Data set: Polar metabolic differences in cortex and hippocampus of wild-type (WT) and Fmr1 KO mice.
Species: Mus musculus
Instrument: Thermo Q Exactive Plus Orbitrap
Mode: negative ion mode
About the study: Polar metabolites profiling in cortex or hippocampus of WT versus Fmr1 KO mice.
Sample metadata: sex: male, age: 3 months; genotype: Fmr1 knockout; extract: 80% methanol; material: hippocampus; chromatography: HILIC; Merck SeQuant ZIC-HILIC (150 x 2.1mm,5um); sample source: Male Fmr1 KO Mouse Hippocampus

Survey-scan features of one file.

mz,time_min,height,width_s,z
121.040,15.13,2.8e5,12,-
166.053,15.13,2.7e5,228,-
148.051,15.13,2.7e5,15,-
122.035,15.13,2.5e5,15,-
136.051,15.13,2.2e5,15,-
134.035,15.13,1.9e5,15,-
121.051,15.13,1.8e5,15,-
130.040,15.13,1.7e5,16,-
92.024,15.13,1.4e5,15,-
108.019,15.13,1.2e5,16,-
147.067,15.13,1.1e5,15,-
149.046,15.13,9.3e4,15,-
187.062,15.13,8.5e4,15,-
160.051,15.13,8.4e4,15,-
172.062,15.13,7.8e4,15,-
146.035,15.13,7.5e4,23,-
119.024,15.13,7.5e4,23,-
96.968,15.15,5.8e5,6,-
145.051,15.15,3.1e5,15,-
131.035,15.15,2.1e5,10,-
133.051,15.15,1.7e5,15,-
175.062,15.15,1.6e5,16,-
107.024,15.15,1.2e5,15,-
189.077,15.15,9.5e4,16,-
177.077,15.15,8.5e4,15,-
143.107,15.23,2.9e5,6,-
109.039,15.25,4.0e5,7,-
131.035,15.25,1.3e5,7,-
78.958,15.42,4.5e5,6,-
128.034,15.42,4.0e5,7,-
96.968,15.45,5.6e5,10,-
107.035,15.45,4.0e5,7,-
88.039,15.45,4.0e5,9,-
129.091,15.45,2.9e5,10,-
121.040,15.45,2.8e5,15,1
83.024,15.45,2.0e5,7,-
134.046,15.45,1.6e5,38,-
148.051,15.45,1.3e5,18,-
91.029,15.45,1.3e5,16,-
134.035,15.45,1.1e5,7,-
163.062,15.45,1.1e5,16,-
136.051,15.45,1.1e5,10,-
92.024,15.45,9.9e4,6,-
124.051,15.45,9.0e4,4,-
118.040,15.45,8.9e4,7,-
157.051,15.45,8.0e4,12,-
133.051,15.45,7.6e4,12,-
122.035,15.47,1.6e5,9,-
123.044,15.47,1.5e5,77,-
130.040,15.47,1.1e5,9,-
175.062,15.47,8.7e4,10,-
162.066,15.47,8.2e4,7,-
117.927,15.49,1.8e5,42,-
76.969,15.54,6.9e5,146,-
78.958,15.59,4.2e5,6,-
143.107,15.59,3.3e5,26,-
128.034,15.62,4.3e5,15,-
96.968,15.64,5.3e5,13,-
116.070,15.64,1.7e5,16,-
94.992,15.67,2.3e5,111,-
88.039,15.69,3.6e5,6,-
78.958,15.76,4.1e5,12,-
117.927,15.79,1.8e5,7,-
109.039,15.81,3.8e5,6,-
83.024,15.81,3.0e5,4,-
145.051,15.81,2.7e5,6,-
132.056,15.81,2.7e5,9,1
122.035,15.81,2.6e5,6,-
121.040,15.81,2.5e5,39,1
148.051,15.81,2.1e5,7,-
134.035,15.81,1.7e5,7,-
136.051,15.81,1.6e5,10,-
163.062,15.81,1.6e5,7,-
92.024,15.81,1.5e5,7,-
175.062,15.81,1.2e5,6,-
107.024,15.81,1.2e5,6,-
157.051,15.81,1.2e5,7,-
150.066,15.81,1.1e5,6,-
130.040,15.81,1.0e5,9,-
133.051,15.81,1.0e5,9,-
124.050,15.81,9.8e4,7,-
189.077,15.81,8.7e4,9,-
110.035,15.81,8.7e4,6,-
149.046,15.81,8.5e4,6,-
162.066,15.81,8.2e4,9,-
125.034,15.81,7.9e4,6,-
160.051,15.81,7.7e4,7,-
202.073,15.81,7.5e4,6,-
172.062,15.81,7.2e4,4,-
147.067,15.81,6.8e4,10,-
187.062,15.81,6.8e4,7,-
78.958,15.84,4.1e5,7,-
88.039,15.86,4.5e5,12,-
107.035,15.86,3.2e5,22,-
129.091,15.88,2.9e5,13,-
94.992,15.88,2.3e5,9,-
74.992,15.88,1.6e5,76,-
96.968,15.98,4.4e5,4,-
96.968,16.05,3.9e5,6,-
78.958,16.05,3.5e5,6,-
143.107,16.08,3.1e5,12,-
88.039,16.13,3.5e5,10,-
90.970,16.13,1.9e5,13,-
94.992,16.15,2.7e5,13,-
96.968,16.18,4.2e5,7,-
166.053,16.20,2.9e5,34,-
106.040,16.27,7.1e5,7,-
109.039,16.27,2.9e5,22,-
74.992,16.27,1.4e5,9,-
96.968,16.30,3.7e5,10,-
88.039,16.35,3.6e5,10,-
166.053,16.35,2.7e5,4,-
143.107,16.40,3.2e5,15,-
129.091,16.42,2.9e5,25,-
